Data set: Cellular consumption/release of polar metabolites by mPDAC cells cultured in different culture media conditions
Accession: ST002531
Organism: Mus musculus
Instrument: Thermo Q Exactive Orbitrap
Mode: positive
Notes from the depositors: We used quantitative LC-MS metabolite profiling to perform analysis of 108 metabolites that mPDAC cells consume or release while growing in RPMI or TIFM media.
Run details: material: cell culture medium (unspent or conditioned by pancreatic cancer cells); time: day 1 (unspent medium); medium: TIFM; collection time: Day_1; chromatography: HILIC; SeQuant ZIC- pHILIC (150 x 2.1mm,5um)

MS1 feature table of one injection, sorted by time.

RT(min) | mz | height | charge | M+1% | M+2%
3.51 | 320.606 | 1.3e5 | - | - | -
3.51 | 200.165 | 1.3e5 | - | - | -
3.51 | 117.451 | 1.0e5 | - | - | -
3.51 | 155.739 | 9.8e4 | - | - | -
3.53 | 130.159 | 8.8e5 | - | - | -
3.53 | 125.071 | 8.7e5 | - | - | -
3.53 | 79.042 | 8.5e5 | - | - | -
3.53 | 102.093 | 6.4e5 | - | - | -
3.53 | 162.113 | 5.2e5 | - | - | -
3.53 | 78.034 | 4.8e5 | - | - | -
3.53 | 283.123 | 4.7e5 | - | - | -
3.53 | 132.077 | 4.7e5 | - | - | -
3.53 | 220.150 | 4.2e5 | - | - | -
3.53 | 424.005 | 3.6e5 | - | - | -
3.53 | 159.552 | 3.3e5 | - | - | -
3.53 | 119.090 | 3.3e5 | - | - | -
3.53 | 152.071 | 3.1e5 | - | - | -
3.53 | 460.391 | 2.7e5 | - | - | -
3.53 | 98.828 | 2.5e5 | - | - | -
3.53 | 117.447 | 2.3e5 | - | - | -
3.53 | 301.952 | 2.3e5 | - | - | -
3.53 | 92.482 | 2.3e5 | - | - | -
3.53 | 662.499 | 2.3e5 | - | - | -
3.53 | 384.585 | 2.2e5 | - | - | -
3.53 | 211.764 | 2.2e5 | - | - | -
3.53 | 159.436 | 2.2e5 | - | - | -
3.53 | 232.650 | 2.1e5 | - | - | -
3.53 | 246.171 | 2.1e5 | - | - | -
3.53 | 85.066 | 2.0e5 | - | - | -
3.53 | 523.458 | 2.0e5 | - | - | -
3.53 | 314.182 | 2.0e5 | - | - | -
3.53 | 136.106 | 2.0e5 | - | - | -
3.53 | 342.203 | 2.0e5 | - | - | -
3.53 | 133.073 | 1.9e5 | - | - | -
3.53 | 125.920 | 1.9e5 | - | - | -
3.53 | 197.556 | 1.9e5 | - | - | -
3.53 | 250.889 | 1.8e5 | - | - | -
3.53 | 82.647 | 1.8e5 | - | - | -
3.53 | 294.448 | 1.7e5 | - | - | -
3.53 | 109.809 | 1.7e5 | - | - | -
3.53 | 165.626 | 1.7e5 | - | - | -
3.53 | 229.200 | 1.7e5 | - | - | -
3.53 | 173.115 | 1.7e5 | - | - | -
3.53 | 149.337 | 1.7e5 | - | - | -
3.53 | 119.329 | 1.6e5 | - | - | -
3.53 | 79.115 | 1.6e5 | - | - | -
3.53 | 114.066 | 1.6e5 | - | - | -
3.53 | 411.559 | 1.5e5 | - | - | -
3.53 | 360.173 | 1.5e5 | - | - | -
3.53 | 98.821 | 1.4e5 | - | - | -
3.53 | 108.151 | 1.4e5 | - | - | -
3.53 | 86.420 | 1.4e5 | - | - | -
3.53 | 85.204 | 1.3e5 | - | - | -
3.53 | 74.540 | 1.2e5 | - | - | -
3.55 | 74.097 | 9.3e5 | - | - | -
3.55 | 80.050 | 8.3e5 | - | - | -
3.55 | 119.061 | 5.4e5 | - | - | -
3.55 | 637.979 | 5.3e5 | - | - | -
3.55 | 159.492 | 5.1e5 | - | - | -
3.55 | 235.120 | 4.1e5 | - | - | -
3.55 | 91.113 | 3.3e5 | - | - | -
3.55 | 298.097 | 3.3e5 | - | - | -
3.55 | 127.069 | 3.0e5 | - | - | -
3.55 | 89.071 | 2.9e5 | - | - | -
3.55 | 166.109 | 2.8e5 | - | - | -
3.55 | 176.113 | 2.6e5 | - | - | -
3.55 | 159.434 | 2.5e5 | - | - | -
3.55 | 523.465 | 2.5e5 | - | - | -
3.55 | 84.059 | 2.3e5 | - | - | -
3.55 | 384.323 | 2.3e5 | - | - | -
3.55 | 350.414 | 2.3e5 | - | - | -
3.55 | 205.905 | 2.3e5 | - | - | -
3.55 | 341.049 | 2.2e5 | - | - | -
3.55 | 156.077 | 2.0e5 | - | - | -
3.55 | 162.562 | 2.0e5 | - | - | -
3.55 | 128.709 | 2.0e5 | - | - | -
3.55 | 440.386 | 2.0e5 | - | - | -
3.55 | 216.326 | 1.8e5 | - | - | -
3.55 | 85.261 | 1.8e5 | - | - | -
3.55 | 211.110 | 1.7e5 | - | - | -
3.55 | 221.039 | 1.7e5 | - | - | -
3.55 | 168.776 | 1.7e5 | - | - | -
3.55 | 266.161 | 1.6e5 | - | - | -
3.55 | 176.483 | 1.5e5 | - | - | -
3.55 | 102.128 | 1.4e5 | - | - | -
3.55 | 276.181 | 1.4e5 | - | - | -
3.55 | 144.157 | 1.4e5 | - | - | -
3.55 | 283.166 | 1.4e5 | - | - | -
3.55 | 196.092 | 1.4e5 | - | - | -
3.55 | 104.427 | 1.4e5 | - | - | -
3.55 | 220.134 | 1.3e5 | - | - | -
3.55 | 218.139 | 1.3e5 | - | - | -
3.57 | 123.068 | 9.1e5 | - | - | -
3.57 | 170.093 | 6.3e5 | - | - | -
3.57 | 161.093 | 5.9e5 | - | - | -
3.57 | 120.102 | 4.3e5 | - | - | -
3.57 | 246.157 | 3.8e5 | - | - | -
3.57 | 204.124 | 3.6e5 | - | - | -
3.57 | 123.091 | 3.6e5 | - | - | -
3.57 | 129.088 | 3.3e5 | - | - | -
3.57 | 753.774 | 2.2e5 | - | - | -
3.57 | 174.117 | 2.2e5 | - | - | -
3.57 | 167.093 | 1.6e5 | - | - | -
3.57 | 106.000 | 1.3e5 | - | - | -
3.59 | 158.154 | 2.7e5 | - | - | -
3.59 | 155.107 | 1.6e5 | - | - | -
3.59 | 210.088 | 1.4e5 | - | - | -
3.61 | 700.628 | 1.4e5 | - | - | -
3.61 | 262.144 | 1.2e5 | - | - | -
3.61 | 100.076 | 1.1e5 | - | - | -
3.61 | 199.145 | 8.6e4 | - | - | -
3.61 | 250.989 | 8.3e4 | - | - | -
3.61 | 797.690 | 7.8e4 | - | - | -
3.63 | 105.954 | 1.1e5 | - | - | -
3.63 | 130.967 | 7.8e4 | - | - | -
3.63 | 394.290 | 7.6e4 | - | - | -
3.63 | 159.113 | 6.9e4 | - | - | -
3.63 | 540.449 | 6.4e4 | - | - | -
3.63 | 388.343 | 5.4e4 | - | - | -
3.63 | 332.150 | 5.0e4 | - | - | -
3.65 | 233.916 | 4.5e5 | - | - | -
3.65 | 235.914 | 3.9e5 | - | - | -
3.65 | 174.105 | 7.0e4 | - | - | -
3.65 | 260.128 | 6.9e4 | - | - | -
3.65 | 785.691 | 6.1e4 | - | - | -
3.65 | 149.083 | 4.4e4 | - | - | -
3.67 | 103.956 | 2.9e5 | - | - | -
3.67 | 134.082 | 1.8e5 | - | - | -
3.67 | 247.108 | 1.8e5 | - | - | -
3.67 | 144.066 | 1.7e5 | - | - | -
3.67 | 376.343 | 7.9e4 | - | - | -
3.67 | 570.459 | 7.2e4 | - | - | -
3.67 | 162.097 | 6.9e4 | - | - | -
3.67 | 145.980 | 6.6e4 | - | - | -
3.67 | 264.160 | 5.8e4 | - | - | -
3.67 | 546.402 | 5.4e4 | - | - | -
3.67 | 256.176 | 5.1e4 | - | - | -
3.69 | 372.348 | 8.1e4 | - | - | -
3.69 | 232.155 | 7.9e4 | - | - | -
3.69 | 228.269 | 6.9e4 | - | - | -
3.69 | 220.109 | 6.3e4 | - | - | -
3.69 | 142.123 | 6.1e4 | - | - | -
3.69 | 149.024 | 5.1e4 | - | - | -
3.69 | 200.076 | 4.9e4 | - | - | -
3.69 | 133.064 | 4.8e4 | - | - | -
3.69 | 234.134 | 4.8e4 | - | - | -
3.69 | 140.082 | 4.2e4 | - | - | -
3.69 | 155.118 | 4.1e4 | - | - | -
3.69 | 192.139 | 3.9e4 | - | - | -
3.69 | 227.140 | 3.8e4 | - | - | -
3.71 | 281.150 | 8.6e5 | 1 | 14 | -
3.71 | 130.087 | 9.0e4 | - | - | -
3.71 | 239.150 | 6.4e4 | - | - | -
3.71 | 360.181 | 4.9e4 | - | - | -
3.73 | 496.341 | 4.6e4 | - | - | -
3.73 | 173.093 | 4.5e4 | - | - | -
3.73 | 232.191 | 4.4e4 | - | - | -
3.73 | 444.896 | 3.7e4 | - | - | -
3.77 | 270.156 | 2.3e5 | 1 | 12 | -
3.77 | 146.102 | 1.7e5 | - | - | -
3.77 | 205.065 | 9.1e4 | - | - | -
3.77 | 190.119 | 5.6e4 | - | - | -
3.77 | 630.619 | 4.6e4 | - | - | -
3.77 | 424.017 | 4.4e4 | - | - | -
3.77 | 255.135 | 4.2e4 | - | - | -
3.77 | 171.121 | 3.8e4 | - | - | -
3.79 | 188.129 | 2.2e5 | - | - | -
3.79 | 253.129 | 1.1e5 | - | - | -
3.79 | 151.053 | 7.4e4 | - | - | -
3.79 | 104.074 | 4.7e4 | - | - | -
3.79 | 155.091 | 4.4e4 | - | - | -
3.79 | 637.996 | 4.1e4 | - | - | -
3.79 | 210.082 | 3.7e4 | - | - | -
3.81 | 188.092 | 5.4e4 | - | - | -
3.81 | 147.095 | 4.8e4 | - | - | -
3.81 | 401.248 | 4.2e4 | - | - | -
3.83 | 170.118 | 1.2e5 | - | - | -
3.83 | 131.017 | 5.5e4 | - | - | -
3.83 | 138.092 | 4.2e4 | - | - | -
3.85 | 342.172 | 4.4e4 | - | - | -
3.87 | 252.110 | 1.4e5 | - | - | -
3.89 | 282.192 | 2.4e5 | - | - | -
3.89 | 207.107 | 1.3e5 | - | - | -
3.89 | 187.112 | 8.0e4 | - | - | -
3.91 | 380.088 | 1.0e5 | - | - | -
3.91 | 147.077 | 7.4e4 | - | - | -
3.91 | 190.072 | 5.6e4 | - | - | -
3.91 | 211.170 | 4.9e4 | - | - | -
3.91 | 330.203 | 4.7e4 | - | - | -
3.91 | 224.134 | 4.5e4 | - | - | -
3.91 | 325.228 | 4.4e4 | - | - | -
3.93 | 180.124 | 1.1e5 | - | - | -
3.93 | 176.038 | 9.2e4 | - | - | -
3.93 | 424.000 | 5.0e4 | - | - | -
3.93 | 226.076 | 4.8e4 | - | - | -
3.97 | 133.107 | 9.5e4 | - | - | -
3.97 | 159.087 | 8.8e4 | - | - | -
3.97 | 185.071 | 4.5e4 | - | - | -
4.01 | 244.168 | 1.1e5 | - | - | -
4.01 | 128.073 | 4.0e4 | - | - | -
4.03 | 74.060 | 4.9e4 | - | - | -
4.05 | 160.097 | 2.6e5 | - | - | -
4.05 | 245.069 | 1.1e5 | - | - | -
4.05 | 247.075 | 1.1e5 | - | - | -
4.05 | 134.060 | 6.6e4 | - | - | -
4.05 | 150.118 | 5.2e4 | - | - | -
4.05 | 224.092 | 4.8e4 | - | - | -
4.05 | 122.097 | 3.9e4 | - | - | -
4.07 | 152.071 | 4.2e5 | 1 | 7 | -
4.07 | 147.086 | 7.7e4 | - | - | -
4.07 | 233.093 | 5.6e4 | - | - | -
4.07 | 239.150 | 4.7e4 | - | - | -
4.07 | 318.196 | 3.7e4 | - | - | -
4.09 | 290.117 | 2.7e5 | - | - | -
4.09 | 194.104 | 7.4e4 | - | - | -
4.09 | 159.498 | 5.0e4 | - | - | -
4.09 | 269.139 | 4.7e4 | - | - | -
4.11 | 132.102 | 3.0e5 | - | - | -
4.11 | 119.072 | 1.3e5 | - | - | -
4.13 | 221.142 | 6.7e4 | - | - | -
4.13 | 129.139 | 4.4e4 | - | - | -
4.15 | 163.090 | 8.2e4 | - | - | -
4.18 | 192.135 | 7.7e4 | - | - | -
4.18 | 128.082 | 6.7e4 | - | - | -
4.18 | 250.179 | 4.9e4 | - | - | -
4.18 | 140.048 | 4.7e4 | - | - | -
4.20 | 168.066 | 7.4e4 | - | - | -
4.20 | 258.147 | 5.0e4 | - | - | -
4.20 | 138.067 | 5.0e4 | - | - | -
4.20 | 195.077 | 4.9e4 | - | - | -
4.22 | 240.192 | 8.4e4 | - | - | -
4.22 | 205.091 | 7.2e4 | - | - | -
4.22 | 104.068 | 4.4e4 | - | - | -
4.24 | 176.093 | 9.3e4 | - | - | -
4.24 | 240.136 | 3.8e4 | - | - | -
4.28 | 165.105 | 1.7e5 | - | - | -
4.28 | 216.160 | 7.8e4 | - | - | -
4.28 | 297.218 | 3.7e4 | - | - | -
4.30 | 217.098 | 4.7e4 | - | - | -
4.30 | 224.134 | 4.0e4 | - | - | -
4.32 | 245.125 | 1.0e5 | - | - | -
4.32 | 148.118 | 8.5e4 | - | - | -
4.32 | 158.082 | 6.6e4 | - | - | -
4.32 | 124.040 | 6.4e4 | - | - | -
4.32 | 164.092 | 6.1e4 | - | - | -
4.32 | 137.108 | 4.0e4 | - | - | -
4.32 | 154.062 | 3.7e4 | - | - | -
4.34 | 156.999 | 9.6e4 | - | - | -
4.34 | 381.298 | 7.9e4 | - | - | -
4.34 | 195.116 | 5.8e4 | - | - | -
4.34 | 103.087 | 5.6e4 | - | - | -
4.34 | 212.105 | 5.4e4 | - | - | -
4.34 | 226.149 | 4.6e4 | - | - | -
4.34 | 191.104 | 4.6e4 | - | - | -
4.34 | 250.052 | 4.2e4 | - | - | -
4.34 | 213.095 | 3.9e4 | - | - | -
4.36 | 105.043 | 8.5e5 | 1 | 4 | -
4.36 | 130.159 | 7.2e5 | - | - | -
4.36 | 261.122 | 6.6e5 | 1 | 11 | -
4.36 | 302.148 | 1.5e5 | - | - | -
4.36 | 275.104 | 8.1e4 | - | - | -
4.36 | 353.267 | 7.8e4 | - | - | -
4.36 | 247.124 | 7.8e4 | - | - | -
4.36 | 212.085 | 6.9e4 | - | - | -
4.36 | 212.106 | 6.8e4 | - | - | -
4.36 | 212.129 | 5.7e4 | - | - | -
4.36 | 212.088 | 5.6e4 | - | - | -
4.36 | 198.026 | 4.3e4 | - | - | -
4.38 | 226.129 | 5.5e5 | 1 | 9 | -
4.38 | 209.103 | 5.3e5 | 1 | 9 | -
4.38 | 113.035 | 1.7e5 | - | - | -
4.38 | 186.088 | 1.3e5 | - | - | -
4.38 | 136.043 | 1.0e5 | - | - | -
4.38 | 77.070 | 9.9e4 | - | - | -
4.38 | 216.067 | 8.3e4 | - | - | -
4.38 | 315.159 | 7.4e4 | - | - | -
4.38 | 218.139 | 4.3e4 | - | - | -
4.38 | 284.198 | 4.2e4 | - | - | -
4.38 | 335.159 | 4.1e4 | - | - | -
4.40 | 319.052 | 6.3e4 | - | - | -
4.40 | 104.067 | 5.7e4 | - | - | -
4.40 | 244.119 | 4.3e4 | - | - | -
4.40 | 391.962 | 3.9e4 | - | - | -
4.42 | 156.088 | 1.5e5 | - | - | -
4.42 | 405.200 | 7.4e4 | - | - | -
4.42 | 360.324 | 4.8e4 | - | - | -
4.42 | 395.278 | 4.5e4 | - | - | -
4.42 | 413.267 | 4.0e4 | - | - | -
4.42 | 213.114 | 3.9e4 | - | - | -
4.44 | 207.025 | 1.9e5 | - | - | -
4.44 | 219.135 | 1.9e5 | - | - | -
4.44 | 159.500 | 5.5e4 | - | - | -
4.46 | 130.065 | 1.0e5 | - | - | -
4.46 | 205.074 | 8.5e4 | - | - | -
4.48 | 206.082 | 2.3e5 | - | - | -
4.48 | 231.085 | 1.2e5 | - | - | -
4.48 | 237.137 | 1.0e5 | - | - | -
4.48 | 156.102 | 5.0e4 | - | - | -
4.50 | 282.127 | 6.5e5 | - | - | -
4.50 | 387.097 | 2.4e5 | - | - | -
4.50 | 328.131 | 1.3e5 | - | - | -
4.50 | 323.176 | 1.1e5 | - | - | -
4.50 | 188.202 | 5.6e4 | - | - | -
4.50 | 198.135 | 5.0e4 | - | - | -
4.50 | 239.150 | 4.9e4 | - | - | -
4.50 | 465.075 | 4.0e4 | - | - | -
4.50 | 167.093 | 3.9e4 | - | - | -
4.50 | 188.958 | 3.8e4 | - | - | -
4.52 | 181.109 | 7.4e5 | - | - | -
4.52 | 278.138 | 5.2e5 | - | - | -
4.52 | 281.202 | 1.1e5 | - | - | -
4.52 | 145.061 | 6.3e4 | - | - | -
4.52 | 281.117 | 6.2e4 | - | - | -
4.52 | 386.101 | 6.0e4 | - | - | -
4.52 | 212.165 | 3.7e4 | - | - | -
4.54 | 70.780 | 7.7e4 | - | - | -
4.54 | 494.212 | 6.7e4 | - | - | -
4.54 | 281.124 | 6.1e4 | - | - | -
4.54 | 681.484 | 5.7e4 | - | - | -
4.54 | 243.135 | 4.2e4 | - | - | -
4.56 | 283.137 | 1.4e5 | - | - | -
4.56 | 177.124 | 9.7e4 | - | - | -
4.56 | 163.098 | 8.0e4 | - | - | -
4.56 | 283.145 | 7.5e4 | - | - | -
4.56 | 283.074 | 4.2e4 | - | - | -
4.56 | 277.135 | 3.7e4 | - | - | -
4.58 | 232.155 | 2.3e5 | 1 | 13 | -
4.58 | 240.171 | 8.0e4 | - | - | -
4.58 | 378.072 | 5.0e4 | - | - | -
4.58 | 370.234 | 3.9e4 | - | - | -
4.60 | 183.116 | 7.4e4 | - | - | -
4.60 | 423.989 | 4.9e4 | - | - | -
4.60 | 102.092 | 4.9e4 | - | - | -
4.60 | 172.110 | 4.4e4 | - | - | -
4.60 | 246.134 | 4.1e4 | - | - | -
4.62 | 222.117 | 1.2e5 | - | - | -
4.62 | 268.151 | 5.4e4 | - | - | -
4.62 | 229.098 | 4.7e4 | - | - | -
4.64 | 174.113 | 5.9e4 | - | - | -
4.64 | 180.102 | 5.8e4 | - | - | -
4.64 | 185.105 | 5.0e4 | - | - | -
4.64 | 104.074 | 4.2e4 | - | - | -
4.66 | 178.108 | 1.8e5 | - | - | -
4.66 | 250.140 | 1.1e5 | - | - | -
4.66 | 264.145 | 5.2e4 | - | - | -
4.68 | 74.097 | 9.8e5 | - | - | -
4.68 | 282.166 | 1.2e5 | - | - | -
4.70 | 166.090 | 3.1e5 | - | - | -
4.72 | 268.143 | 1.1e5 | - | - | -
4.74 | 75.100 | 5.5e4 | - | - | -
4.74 | 186.113 | 3.8e4 | - | - | -
4.76 | 141.072 | 1.0e5 | - | - | -
4.76 | 210.113 | 4.5e4 | - | - | -
4.78 | 324.126 | 1.6e5 | - | - | -
4.78 | 327.125 | 9.3e4 | - | - | -
4.78 | 326.127 | 5.8e4 | - | - | -
4.80 | 142.086 | 8.3e4 | - | - | -
4.80 | 638.005 | 4.2e4 | - | - | -
4.82 | 115.087 | 3.9e5 | - | - | -
4.82 | 141.073 | 1.8e5 | - | - | -
4.82 | 162.105 | 1.4e5 | - | - | -
4.82 | 141.084 | 1.2e5 | - | - | -
4.82 | 164.121 | 9.4e4 | - | - | -
4.82 | 141.067 | 4.9e4 | - | - | -
4.82 | 181.140 | 4.6e4 | - | - | -
4.82 | 276.145 | 4.1e4 | - | - | -
4.82 | 141.086 | 4.0e4 | - | - | -
4.84 | 147.081 | 5.9e4 | - | - | -
4.84 | 152.057 | 5.5e4 | - | - | -
4.84 | 175.145 | 4.8e4 | - | - | -
4.84 | 119.100 | 4.7e4 | - | - | -
4.86 | 142.076 | 3.3e5 | - | - | -
4.86 | 146.082 | 7.5e4 | - | - | -
4.86 | 168.077 | 6.3e4 | - | - | -
4.86 | 540.537 | 4.7e4 | - | - | -
4.88 | 140.076 | 6.3e5 | - | - | -
4.88 | 182.106 | 1.5e5 | - | - | -
4.88 | 138.092 | 3.8e4 | - | - | -
4.90 | 206.123 | 2.0e5 | - | - | -
4.90 | 158.118 | 6.6e4 | - | - | -
4.90 | 239.150 | 6.4e4 | - | - | -
4.90 | 238.200 | 5.5e4 | - | - | -
4.90 | 196.066 | 4.6e4 | - | - | -
4.92 | 134.027 | 5.1e5 | - | - | -
4.94 | 158.093 | 9.6e4 | - | - | -
4.94 | 136.097 | 4.9e4 | - | - | -
4.94 | 137.038 | 4.5e4 | - | - | -
4.96 | 258.171 | 1.0e5 | - | - | -
4.96 | 340.349 | 7.2e4 | - | - | -
4.96 | 200.129 | 6.2e4 | - | - | -
4.96 | 522.874 | 5.0e4 | - | - | -
4.96 | 439.383 | 4.9e4 | - | - | -
4.98 | 225.124 | 8.0e4 | - | - | -
5.00 | 86.071 | 4.3e5 | - | - | -
5.00 | 352.322 | 8.2e4 | - | - | -
5.00 | 195.088 | 6.2e4 | - | - | -
5.00 | 165.105 | 6.1e4 | - | - | -
5.02 | 210.134 | 5.9e5 | 1 | 21 | -
5.02 | 128.954 | 3.8e5 | - | - | -
5.02 | 112.087 | 1.1e5 | - | - | -
